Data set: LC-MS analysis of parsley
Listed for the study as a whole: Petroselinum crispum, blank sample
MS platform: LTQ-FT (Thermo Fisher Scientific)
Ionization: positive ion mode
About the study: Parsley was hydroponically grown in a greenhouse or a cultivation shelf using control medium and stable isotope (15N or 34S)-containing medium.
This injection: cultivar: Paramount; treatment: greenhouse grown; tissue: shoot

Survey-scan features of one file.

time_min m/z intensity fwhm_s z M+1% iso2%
45.31 847.229 2.0e5 26 1 43 12
45.34 781.249 1.8e5 14 1 33 9
45.34 567.171 1.4e5 14 1 29 -
45.44 695.145 8.3e5 14 1 30 8
45.44 817.218 5.0e5 22 1 38 11
45.54 450.197 3.5e5 15 1 22 -
45.54 467.285 1.7e5 15 1 23 -
45.57 433.170 4.7e5 16 1 17 -
45.60 430.134 9.9e5 18 1 18 -
45.60 845.272 2.6e5 15 1 38 9
45.63 842.236 2.0e5 15 1 34 -
45.63 681.224 1.5e5 15 1 30 -
45.63 497.114 1.4e5 16 1 20 -
45.66 413.108 4.5e5 22 1 18 -
45.66 635.255 2.1e5 15 1 30 7
45.66 825.209 2.1e5 18 1 39 14
45.69 432.262 2.9e6 14 1 14 2
45.69 697.162 7.2e5 13 1 31 6
45.69 397.225 3.7e5 14 1 16 -
45.69 900.278 3.2e5 18 1 44 12
45.72 667.151 5.3e5 13 1 28 7
45.72 883.251 2.6e5 16 1 40 13
45.72 719.204 2.4e5 16 1 32 10
45.72 555.156 2.3e5 14 1 27 -
45.75 488.176 3.1e6 16 1 18 2
45.75 471.149 2.9e6 16 1 18 2
45.75 534.348 2.7e6 15 1 21 2
45.75 307.102 1.4e6 16 1 12 1
45.75 504.302 9.2e5 19 1 20 2
45.75 777.246 4.3e5 15 1 32 8
45.75 958.320 3.9e5 15 1 43 14
45.75 941.294 3.8e5 15 1 43 14
45.75 517.322 3.7e5 15 1 21 -
45.75 613.198 3.4e5 13 1 23 -
45.75 325.113 2.1e5 15 1 10 -
45.75 348.129 1.9e5 16 1 15 -
45.75 487.275 1.5e5 16 1 27 -
45.78 682.405 3.6e5 15 1 30 5
45.84 652.358 7.0e5 13 1 22 4
45.84 1035.300 5.1e5 9 1 53 17
45.84 977.258 1.9e5 9 1 48 15
45.94 565.142 6.7e5 29 1 33 6
46.00 565.154 2.6e7 25 1 26 4
46.09 433.171 3.1e5 17 1 19 -
46.19 1129.303 2.1e6 31 1 53 17
46.33 726.431 2.2e5 13 1 30 6
46.38 696.384 5.2e5 12 1 28 6
46.45 429.139 4.3e5 18 1 20 2
46.45 446.166 4.3e5 16 1 18 -
46.50 578.374 2.0e6 15 1 24 3
46.50 561.349 2.3e5 15 1 25 -
46.50 599.305 1.5e5 15 1 23 6
46.53 1159.316 3.6e5 22 1 63 23
46.57 476.288 7.2e6 13 1 14 2
46.57 441.252 5.5e5 13 1 21 4
46.57 497.218 2.5e5 15 1 19 7
46.60 548.328 3.0e5 17 1 25 4
46.63 1189.328 8.0e5 14 1 55 21
46.67 595.165 7.2e6 16 1 24 3
46.67 449.108 2.0e5 16 1 21 -
46.80 488.177 1.6e5 19 1 24 -
46.87 667.150 1.6e6 12 1 28 5
46.91 697.162 1.9e5 14 1 32 7
46.98 740.410 3.0e5 14 1 33 7
47.07 595.165 1.3e7 21 1 24 4
47.10 1189.325 1.6e6 19 1 56 21
47.10 595.151 2.8e5 25 1 39 7
47.17 622.401 1.6e6 13 1 25 3
47.29 520.303 1.7e5 18 1 34 -
47.32 520.314 6.3e6 13 1 16 2
47.32 485.278 7.3e5 13 1 15 3
47.32 565.156 4.5e5 50 1 24 6
47.32 541.245 2.7e5 13 1 20 9
47.32 373.222 2.0e5 14 1 18 -
47.32 597.182 1.7e5 17 1 29 -
47.32 592.355 1.7e5 16 1 33 6
47.36 438.234 3.1e5 14 1 19 -
47.53 651.154 6.8e6 17 1 26 4
47.53 1301.307 2.1e5 15 1 62 29
47.73 697.161 2.1e5 13 1 31 6
47.79 666.427 6.2e5 13 1 31 5
47.91 433.112 2.0e6 15 1 18 1
47.94 434.202 1.5e5 21 1 20 -
47.98 564.340 7.3e6 14 1 20 2
47.98 529.304 6.8e5 14 1 19 2
47.98 585.271 3.6e5 15 1 18 8
48.01 679.298 2.3e5 16 1 37 7
48.21 1301.309 1.4e6 43 1 63 29
48.35 651.136 1.5e6 35 1 54 13
48.35 710.456 1.9e5 15 1 37 -
48.38 651.154 7.0e7 25 1 29 6
48.38 646.243 1.6e5 11 1 16 -
48.38 656.140 1.5e5 11 - - -
48.47 652.178 1.8e5 7 - - -
48.53 490.193 2.0e5 18 1 23 -
48.59 573.332 3.9e5 15 1 22 5
48.59 608.351 1.7e5 13 1 24 -
48.59 463.124 1.6e5 15 1 14 -
48.62 608.367 4.9e6 13 1 24 3
48.66 598.230 2.9e5 22 1 32 -
48.86 1331.318 4.7e5 19 1 63 29
48.99 434.203 2.1e5 17 1 20 -
48.99 463.124 1.6e5 15 1 29 -
49.08 627.324 2.1e5 19 1 27 5
49.14 652.393 3.3e6 13 1 26 4
49.14 617.357 3.2e5 13 1 27 -
49.21 1361.329 1.1e6 47 - - -
49.29 681.165 2.7e7 41 1 32 6
49.32 1362.332 6.9e5 47 1 45 -
49.42 551.140 1.6e5 17 1 28 -
49.49 679.297 3.0e6 16 1 34 6
49.49 446.166 1.1e6 19 1 16 2
49.49 429.139 4.6e5 17 1 18 2
49.49 411.129 1.8e5 17 1 19 -
49.49 874.300 1.6e5 14 1 40 13
49.52 1109.302 2.0e5 20 1 61 18
49.65 696.419 2.4e6 12 1 27 4
49.89 737.154 7.2e6 16 1 27 6
49.99 459.223 2.2e5 16 1 23 -
50.02 665.208 6.0e5 14 1 32 7
50.12 740.445 9.4e5 14 1 29 6
50.15 651.155 1.9e6 60 1 27 -
50.25 466.265 3.2e5 18 1 22 -
50.32 713.323 2.8e5 19 1 30 8
50.38 609.182 3.1e5 14 1 25 5
50.52 784.473 3.5e5 14 1 39 7
50.59 519.102 2.5e5 25 1 34 4
50.62 519.112 1.2e7 21 1 20 2
50.62 1037.221 5.7e5 16 1 49 16
50.72 767.167 3.7e5 34 1 35 8
50.86 466.265 1.4e5 14 - - -
51.16 737.193 3.5e5 17 1 29 7
51.16 1067.231 1.4e5 17 1 65 20
51.23 549.123 6.9e6 34 1 22 3
51.26 679.187 1.6e5 21 1 32 8
51.26 654.297 1.5e5 15 1 25 6
51.33 677.282 2.7e5 14 1 38 6
51.53 1097.242 2.9e5 32 1 56 19
51.55 549.160 1.5e5 15 1 25 5
51.65 610.234 2.7e5 16 1 25 4
51.82 460.181 2.1e5 16 1 20 2
51.82 857.213 1.5e5 14 1 38 11
51.93 476.176 1.5e5 18 1 20 -
52.23 607.165 1.7e6 12 1 26 4
52.23 466.264 5.9e5 26 1 18 1
52.26 751.206 1.9e6 17 1 32 6
52.26 693.166 5.7e5 17 1 30 -
52.37 442.265 1.4e5 12 1 21 -
52.50 721.233 6.3e5 14 1 30 6
52.57 695.180 2.2e6 17 1 27 6
52.75 665.171 1.7e5 15 1 32 6
52.85 827.202 1.8e5 15 1 36 11
53.07 533.195 1.9e5 13 1 26 5
53.11 797.192 3.4e5 16 1 38 9
53.18 637.176 1.8e5 15 1 28 8
53.43 466.264 2.1e5 15 1 19 -
53.79 635.159 1.5e6 15 1 26 5
54.29 655.165 7.1e5 15 1 29 5
54.43 807.232 1.3e6 15 1 35 9
54.53 635.197 1.4e5 15 1 32 6
54.71 536.415 1.4e5 11 1 31 4
54.92 625.154 1.6e6 15 1 27 5
54.92 642.182 2.1e5 17 1 31 7
55.10 490.170 2.8e5 21 1 23 2
55.10 309.097 1.7e5 19 1 15 -
55.13 1083.427 1.7e5 32 1 51 20
55.63 655.165 2.4e5 15 1 31 7
55.77 634.213 6.8e5 23 1 28 5
55.77 453.139 3.6e5 21 1 21 2
55.80 617.186 9.1e5 21 1 29 5
55.95 559.144 2.4e6 26 1 23 3
55.95 576.170 1.5e6 26 1 26 4
55.95 395.097 7.9e5 24 1 17 1
55.95 1117.285 2.0e5 22 1 68 24
55.95 1134.310 1.8e5 22 1 60 26
56.16 490.171 2.5e5 17 1 23 -
56.55 634.212 3.7e6 27 1 28 5
56.58 1250.396 7.9e5 21 1 63 25
56.61 678.306 1.0e6 12 1 31 5
56.65 1233.369 9.1e5 18 1 66 24
56.65 1069.321 8.9e5 18 1 54 19
56.65 905.273 8.3e5 18 1 45 12
56.65 617.170 1.8e5 24 1 33 -
56.68 453.139 5.7e6 22 1 18 1
56.68 617.186 4.7e6 22 1 27 4
56.68 471.149 1.9e6 22 1 17 2
56.68 721.199 3.2e5 16 1 32 6
56.68 435.129 1.5e5 24 1 23 -
56.81 1175.326 6.8e5 11 1 59 24
56.81 847.230 5.0e5 11 1 46 14
56.81 1192.355 4.3e5 14 1 62 26
56.81 1011.279 4.0e5 14 1 52 15
56.81 309.097 3.4e5 12 1 14 -
56.87 490.171 2.2e5 22 1 25 -
56.87 1048.310 1.4e5 17 1 51 23
56.98 436.124 2.4e5 32 1 26 -
56.98 541.135 1.5e5 28 1 28 -
57.01 395.097 6.7e6 30 1 15 1
57.01 576.171 2.8e6 36 - - -
57.01 413.108 1.5e6 30 1 16 2
